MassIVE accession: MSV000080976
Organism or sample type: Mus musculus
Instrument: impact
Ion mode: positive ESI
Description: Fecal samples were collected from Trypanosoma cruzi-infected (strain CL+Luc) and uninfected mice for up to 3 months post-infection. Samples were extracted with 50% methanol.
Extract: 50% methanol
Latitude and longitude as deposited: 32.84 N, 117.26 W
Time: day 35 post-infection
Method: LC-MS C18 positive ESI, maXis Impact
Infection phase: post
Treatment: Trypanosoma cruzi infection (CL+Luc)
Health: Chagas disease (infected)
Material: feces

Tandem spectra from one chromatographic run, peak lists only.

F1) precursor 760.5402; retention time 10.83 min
- over 40%: 99.0843	117.0934	133.0889	409.2706	433.2773	439.2799	446.2882	447.2905	482.3140	490.3082	519.3375	548.3504	563.3827	621.4156	696.7995	697.1385	697.4750	711.8156	737.4965	757.5067

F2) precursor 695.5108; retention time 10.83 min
- over 40%: 692.9544	693.2058	693.4610	693.7042
- 10 to 40%: 117.0951	175.1361	361.2196	380.2407	389.2520	395.2508	419.2593	424.2697	438.2874	447.2917	453.2929	467.3062	477.2990	482.3157	482.8176	496.3284	505.3329	511.3351	563.3728	593.3867	621.4235	651.4283	679.4558	692.1281	692.4725	692.8004

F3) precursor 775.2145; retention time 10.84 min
- over 40%: 117.0943	157.1102	157.1235	389.2498	447.2923	467.3086	496.3276	505.3314	512.3217	696.8018	697.1427	697.4782	711.4710	711.8135	737.4958	745.8412	760.1794	760.5079	760.8555
- 10 to 40%: 175.1357	233.1763	367.2191	396.2460	425.2642	454.2867	483.3075	490.3072	563.3762	621.4144	648.4388	682.4786	697.8116	746.1836

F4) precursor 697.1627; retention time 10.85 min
- over 40%: 117.0949	380.2516	389.2532	395.2532	419.2655	424.2767	447.2949	453.2952	482.3174	563.3798	651.4269	679.4649	693.7148

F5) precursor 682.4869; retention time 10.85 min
- over 40%: 117.0944	389.2527	402.2629	409.2692	431.2812	433.2797	438.2896	447.2944	467.3073	489.3221	496.3308	505.3367	563.3817	621.4213	665.4510	678.9531	679.2004	679.4616	680.4715	680.7213
- 10 to 40%: 157.1236	375.2374	491.3229

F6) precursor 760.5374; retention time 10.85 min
- over 40%: 117.0947	133.0907	175.1370	371.2423	374.2295	380.2559	389.2586	403.2509	438.2870	438.7916	447.2939	453.2940	460.2934	461.2942	467.3069	490.3146	496.3326	505.3314	548.3622	563.3731	697.1390	711.8217	745.5151	745.8514

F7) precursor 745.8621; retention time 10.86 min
- over 40%: 87.0483	99.0850	115.0810	117.0941	133.0912	157.1098	175.1360	381.2422	409.2705	417.2685	424.2761	439.2770	453.2972	468.2993	482.3109	497.3179	511.3369	526.3433	526.8484	540.3596	584.3855	651.4265	682.4667	696.8041	697.1448	697.4853	704.2217	704.4658	726.4938	737.5170

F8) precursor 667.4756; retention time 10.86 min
- over 40%: 389.2562	447.2929	621.4193	648.1132	648.4452	648.7785
- 10 to 40%: 99.0846	108.0896	117.0953	157.1065	157.1261	166.1300	313.2032	331.2153	371.2485	380.2452	409.2697	438.2936	467.3090	496.3361	505.3368	525.3544	525.8533	563.3776	649.1093	663.7913	664.1219	664.4551

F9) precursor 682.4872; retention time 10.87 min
- over 40%: 117.0947	380.2467	389.2512	402.2599	409.2715	431.2817	433.2777	438.2882	447.2927	460.3036	489.3246	505.3329	621.4214	678.9474	679.4572	680.4675

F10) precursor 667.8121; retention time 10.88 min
- over 40%: 117.0949	175.1371	389.2495	409.2652	438.2918	447.2915	505.3366	563.3763	621.4190	648.1096	648.4434
- 10 to 40%: 108.0895	115.0791	157.1254	186.1266	313.1991	371.2421	380.2471	409.7679	438.7924	467.8108	496.3322	648.7715	649.1073	664.4576

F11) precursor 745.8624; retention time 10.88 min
- over 40%: 175.1371	233.1768	381.2362	389.2532	409.2693	410.2584	439.2799	446.2857	447.2896	467.3050	468.3081	475.3071	496.3255	497.3188	505.3330	525.3607	682.1331	697.1437	737.5046

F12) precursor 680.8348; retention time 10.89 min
- over 40%: 117.0948	175.1354	373.2430	380.2503	389.2489	402.2590	409.2614	431.2823	431.7827	433.2760	438.2934	447.2934	460.3019	460.8018	489.3196	491.3201	496.3299	505.3344	563.3766	607.4028	621.4235	665.4493	677.4632	677.7986	678.4505	678.6995	678.9465
- 10 to 40%: 375.2382	438.7893

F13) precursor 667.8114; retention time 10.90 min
- over 40%: 117.0935	175.1359	380.2432	389.2497	409.2648	438.2891	447.2912	467.3080	496.3300	505.3343	525.3558	563.3761	621.4146	648.4384
- 10 to 40%: 108.0887	331.2115	351.2285	448.2970	554.3699	648.1086

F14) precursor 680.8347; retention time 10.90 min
- over 40%: 117.0945	375.2325	380.2460	389.2531	402.2586	409.2660	431.2830	433.2762	438.2885	447.2905	460.3061	467.3123	489.3211	491.3192	505.3330	549.3624	563.3740	665.4423	677.4478	677.7896	677.9327	678.1232	678.4439	678.6968

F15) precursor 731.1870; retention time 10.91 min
- over 40%: 157.1244	175.1358	233.1775	417.2663	431.2847	446.2826	447.2892	467.3122	475.3026	489.3168	504.8256	505.3354	562.3698	563.3806	621.4222	682.1280	682.4658	682.8011	711.4791	711.8139

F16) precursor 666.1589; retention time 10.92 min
- over 40%: 117.0943	389.2500	438.2876	447.2930	467.3098	505.3344	621.4182	662.7820	663.1180	663.4466
- 10 to 40%: 175.1351	186.1272	313.2014	371.2401	380.2462	409.2676	438.7921	448.3016	467.8108	496.3286	496.8341	563.3759	622.4227	662.9547	663.7876	664.4319

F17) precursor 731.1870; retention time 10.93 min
- over 40%: 117.0942	175.1360	186.1282	380.2514	389.2545	409.2708	417.2643	417.7662	431.2866	438.2921	446.2881	447.2945	475.3088	475.8111	504.8333	505.3335	533.3452	563.3720	621.4204	679.4585	682.1350	682.4693

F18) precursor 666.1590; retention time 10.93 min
- over 40%: 117.0944	186.1271	313.2002	380.2486	389.2537	409.2694	438.2885	438.7919	447.2938	467.3092	496.3314	496.8360	505.3359	563.3776	621.4197	662.7839	663.1212	663.4485
- 10 to 40%: 175.1355	233.1784	351.2263	371.2420	409.7741	448.2976	467.8127	525.3550	622.4237

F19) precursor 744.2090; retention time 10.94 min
- over 40%: 740.4971	740.8311	741.1635	741.5096
- 10 to 40%: 117.0958	389.2558	410.2592	438.2876	439.2842	447.2946	467.3127	467.8108	496.3290	496.8260	497.3254	526.3461	526.8503	563.3717	621.4145	667.4623	667.7867	679.4576	682.1328	682.4608	737.5123	739.4891	741.8389

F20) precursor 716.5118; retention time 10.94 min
- over 40%: 667.7831	668.1189	668.4603	696.8115	697.1486	697.4802	714.9705
- 10 to 40%: 99.0865	115.0794	117.0968	132.1056	157.1252	175.1380	186.1259	389.2524	395.2578	409.2656	429.2809	438.2917	447.2935	453.2949	467.8138	482.3221	482.8140	511.3336	667.4570	682.1347	697.8031	712.5011	712.8373	714.8268

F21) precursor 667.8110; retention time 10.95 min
- over 40%: 117.0949	380.2483	389.2526	409.2690	438.2887	438.7915	447.2931	467.3098	496.3283	505.3362	563.3763	621.4179

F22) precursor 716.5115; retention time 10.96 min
- over 40%: 132.1036	409.2656	482.3131	496.3335	505.3325	563.3807	651.4248	667.4570	667.7957	668.1292	668.4552	696.8046	697.1445	697.4799	713.4790	714.9664
- 10 to 40%: 175.1360	186.1273	366.2300	389.2513	438.2906	447.2962	467.3083	621.4222	709.4675	712.8228

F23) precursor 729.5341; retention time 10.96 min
- over 40%: 726.1558	726.4902	726.8304
- 10 to 40%: 117.0944	380.2446	388.2443	389.2532	409.2721	417.2694	438.2889	446.2831	447.2961	463.2892	475.3077	504.3272	504.8261	533.3484	540.3582	621.4158	637.4156	667.4482	679.4593	682.1266	682.4714	695.4575	725.8229	727.1606

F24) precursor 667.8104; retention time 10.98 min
- over 40%: 380.2484	389.2513	409.2683	438.2892	447.2929	467.3111	496.3317	505.3348	563.3748	621.4179

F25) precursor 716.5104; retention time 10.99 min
- over 40%: 99.0843	117.0941	389.2559	395.2524	409.2653	419.2597	424.2711	438.2897	447.2946	453.2926	467.3062	482.3123	505.3312	563.3707	667.4573	667.7862	668.1252	679.4634	696.8088	709.4698	714.9749
- 10 to 40%: 593.3844

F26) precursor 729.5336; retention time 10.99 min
- over 40%: 446.2882	725.8181	726.1554	726.4903	726.8281
- 10 to 40%: 117.0944	157.1253	380.2496	389.2532	409.2682	417.2681	438.2890	447.2869	463.2812	467.3108	475.3067	496.3318	505.3350	533.3451	563.3743	621.4135	668.1218	679.4573	682.4721

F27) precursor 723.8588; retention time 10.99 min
- over 40%: 667.4549	667.7905	668.1238
- 10 to 40%: 117.0948	175.1343	186.1267	330.2057	359.2230	380.2478	388.2451	395.2577	405.2494	409.2677	417.2654	417.7663	438.2868	446.2850	446.7868	447.2894	467.3136	475.3077	496.3314	504.3271	505.3352	533.3480	533.8516	591.3951	668.4653	679.4546	682.1295	682.4703	702.1466	721.4775	721.8141
- up to 10%: 233.1757	402.2554

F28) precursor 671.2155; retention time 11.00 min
- over 40%: 667.7905	668.1249
- 10 to 40%: 667.4562	668.4593	668.7938
- up to 10%: 669.1288

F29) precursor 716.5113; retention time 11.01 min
- over 40%: 117.0939	175.1366	361.2209	389.2500	395.2536	409.2674	419.2668	424.2726	438.2862	447.2957	453.2952	453.7945	467.3116	482.3157	482.8195	505.3325	511.3365	563.3804	651.4326	667.4544	667.7947	668.1250	679.4631	709.4717	714.9757

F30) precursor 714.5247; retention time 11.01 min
- over 40%: 117.0945	389.2512	409.2693	424.2710	447.2922	667.4573	667.7933	668.1284	711.4894	711.8169	712.1497	712.4879
- 10 to 40%: 157.1267	380.2473	395.2567	419.2640	438.2905	453.2965	467.3108	482.3148	482.8212	505.3356	511.3379	540.3524	563.3743	569.3759	679.4623	709.4724

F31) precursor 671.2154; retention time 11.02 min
- over 40%: 667.7919	668.1260
- 10 to 40%: 667.4578	668.4606	668.7946
- up to 10%: 669.1297

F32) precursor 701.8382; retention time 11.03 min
- over 40%: 682.1337	682.4655	682.8036
- 10 to 40%: 117.0943	132.1059	621.4175	667.4626	679.4509	681.9552	682.2007	682.7019	698.9777	699.2292	699.4720	699.7256
- up to 10%: 86.1006	108.0905	175.1350	331.2091	389.2487	447.2912	467.3115	505.3344	563.3826	667.7861	683.1384	698.1442	698.4789	699.9807

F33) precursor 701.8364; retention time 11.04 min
- over 40%: 682.1337	682.4665	682.8012	699.4839
- 10 to 40%: 117.0959	132.1059	137.1102	175.1370	342.2215	389.2514	409.2726	438.2911	447.2943	460.3049	467.3098	467.8116	505.3301	563.3776	621.4227	667.4559	667.7932	682.2069	683.1268	698.9825	699.2258	699.7287	699.9736

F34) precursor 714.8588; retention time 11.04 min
- over 40%: 117.0941	380.2490	389.2538	409.2718	419.2618	424.2734	438.2925	447.2973	453.2981	482.3157	496.3318	505.3344	511.3386	621.4221	667.4567	667.7895	668.1320	679.4670	709.4730	711.4846	711.8181
- 10 to 40%: 431.2777	535.3506	563.3784	712.4885

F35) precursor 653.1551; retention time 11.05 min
- over 40%: 649.4308	649.6841	649.9353
- 10 to 40%: 99.0832	108.0902	117.0955	137.1104	175.1353	233.1771	389.2514	447.2959	505.3355	563.3794	649.1824	650.1868	650.4289	651.4460
- up to 10%: 87.0493	115.0793	133.0872	157.1249	166.1313	186.1283	195.1523	255.1619	313.2039	331.2125	371.2406	390.2637	429.2877	475.3100	482.8173	506.3447	564.3839	621.4174	649.6127

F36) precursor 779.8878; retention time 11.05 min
- over 40%: 409.2751	475.3061	667.4556	667.7948	668.1306	668.4628	701.8185	716.1622	716.4844	716.8118	730.8373	731.1623	731.4949	737.4935	760.1807	760.5250	776.5274
- 10 to 40%: 99.0831	151.0887	215.1466	432.2722	446.2844	461.2926	497.8210	504.3287	521.3329	635.9105	701.4845	702.1500	731.8206	760.8512	765.1584	776.1982	777.8060

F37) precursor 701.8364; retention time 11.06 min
- over 40%: 117.0951	389.2558	402.2605	433.2805	438.2919	505.3384	563.3810	621.4255	679.4612	682.1314	682.4673	682.7989	698.9785	699.2305	699.4823
- 10 to 40%: 132.1070	157.1279	186.1284	431.2816	438.7926	447.2957	460.3067	489.3200	491.3195	525.3603	682.2005	683.1455

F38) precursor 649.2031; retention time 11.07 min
- over 40%: 108.0900	177.1162	389.2546	447.2998	461.2908	505.3437	554.3664	645.6826	646.9769	647.4499
- 10 to 40%: 99.0862	115.0804	157.1247	195.1515	233.1788	255.1627	388.2455	454.7982	504.8354	519.3401	563.3778	623.3916	645.9454	646.1825

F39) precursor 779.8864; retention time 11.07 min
- over 40%: 446.2871	667.7935	716.1569	716.4916	716.8294	730.8430	731.1638	731.4966
- 10 to 40%: 87.0498	99.0838	117.0925	157.1259	177.1156	345.2078	374.2340	381.2429	424.2772	468.3009	490.3121	497.3283	505.3356	518.3477	519.3398	519.8340	526.3454	534.3623	577.3792	635.9238	665.4583	668.1276	701.8264	707.9957	717.1505	725.4725	737.5170

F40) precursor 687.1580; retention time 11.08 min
- over 40%: 667.4595	667.7935	668.1302
- 10 to 40%: 668.4633	668.8008	683.4747
- up to 10%: 108.0900	115.0804	117.0937	157.1243	166.1327	175.1369	313.2001	331.2116	380.2497	389.2510	438.2827	447.2980	467.3134	496.3301	505.3339	563.3765	669.1456	670.9542	671.2017	671.4550	679.4623	683.8042	684.4792	685.4612
